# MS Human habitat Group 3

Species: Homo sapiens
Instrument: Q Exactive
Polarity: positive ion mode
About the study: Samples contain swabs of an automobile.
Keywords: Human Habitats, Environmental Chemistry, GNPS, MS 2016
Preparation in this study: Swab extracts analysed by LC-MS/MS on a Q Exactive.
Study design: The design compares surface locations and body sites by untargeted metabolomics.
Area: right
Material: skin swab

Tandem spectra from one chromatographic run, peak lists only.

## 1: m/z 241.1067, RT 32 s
mz = np.array([241.1093,99.0456,181.0494,165.0930,95.0507,97.0663,181.0287,158.9762,113.9653,123.0821,218.9982,141.0677,225.1279,127.0517])
int = np.array([999,132,111,96,95,93,90,89,78,77,76,74,73,72])

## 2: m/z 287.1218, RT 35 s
mz = np.array([227.0889,86.0970,228.0921,185.1649,272.1600,175.1216,99.0456,116.0711,127.0395,84.0822,85.0412,113.0613])
int = np.array([999,138,137,57,56,53,41,36,35,34,33,32])

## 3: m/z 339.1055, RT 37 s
mz = np.array([339.1047,120.0825,166.0885,272.1766,129.1041,279.1356,249.1677,175.1213,136.0775,110.0730,182.0836,226.1581,185.0429,261.1336])
int = np.array([999,139,138,64,62,45,44,42,33,32,31,29,24,18])

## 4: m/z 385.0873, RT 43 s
mz = np.array([252.0729,159.0786,183.1153,253.0798,162.0790,261.1342,181.0740,136.0630,84.0457,114.0560,215.0594,385.0903,140.0701,224.1320])
int = np.array([999,347,290,233,220,104,87,78,77,77,75,74,73,71])

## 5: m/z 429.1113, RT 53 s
mz = np.array([226.0683,225.1133,227.0753])
int = np.array([999,105,92])

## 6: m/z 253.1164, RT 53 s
mz = np.array([253.1182,166.0862,120.0809,193.0834,207.1136,235.1093,195.1016,95.0505,99.0450,167.0914,87.0451,103.0398,109.0658,83.0503])
int = np.array([999,686,498,170,147,93,78,58,57,57,56,55,51,50])

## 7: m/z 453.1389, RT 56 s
mz = np.array([139.0409,123.0458,291.0858,165.0570,147.0461,140.0442,251.1006,207.0681,292.0895,226.0722,151.0410,166.0603,273.0798])
int = np.array([999,511,299,196,124,89,68,67,47,33,32,31,30])

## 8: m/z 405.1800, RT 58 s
mz = np.array([245.0696,217.0746,199.0640,227.0589,246.0729,263.0801,359.1737,341.1639,235.0853,218.0777,245.0461,227.0917,245.0347,167.0725])
int = np.array([999,613,345,159,133,129,101,81,70,66,48,39,35,33])

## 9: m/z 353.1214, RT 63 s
mz = np.array([353.1205,156.0788,114.0922,127.0402,216.0567,294.1859,185.0444,308.9023,120.0821,110.0730,109.0665,139.1135,76.9737,295.1286])
int = np.array([999,60,53,28,26,25,23,21,20,19,18,17,16,16])

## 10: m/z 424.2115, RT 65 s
mz = np.array([216.0541,311.1273,234.0647,198.0466,217.0570,312.1308,181.0717,84.9612,329.1367,216.0256])
int = np.array([999,428,241,149,80,74,57,54,39,31])

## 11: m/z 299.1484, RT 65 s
mz = np.array([299.1462,239.1250,114.0916,241.1041,281.1410,240.1282,126.0930,178.0944,205.0410,187.0303,216.0580,239.1035,115.0960,181.0511])
int = np.array([999,551,311,226,82,75,51,43,42,42,39,38,36,35])

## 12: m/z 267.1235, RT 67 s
mz = np.array([207.0990,166.0860,120.0810,209.0787,208.1021,99.0456,149.0601,114.0928,109.0660,136.0634,81.0710,123.0816,162.0928])
int = np.array([999,267,156,128,125,71,70,69,59,58,47,36,31])
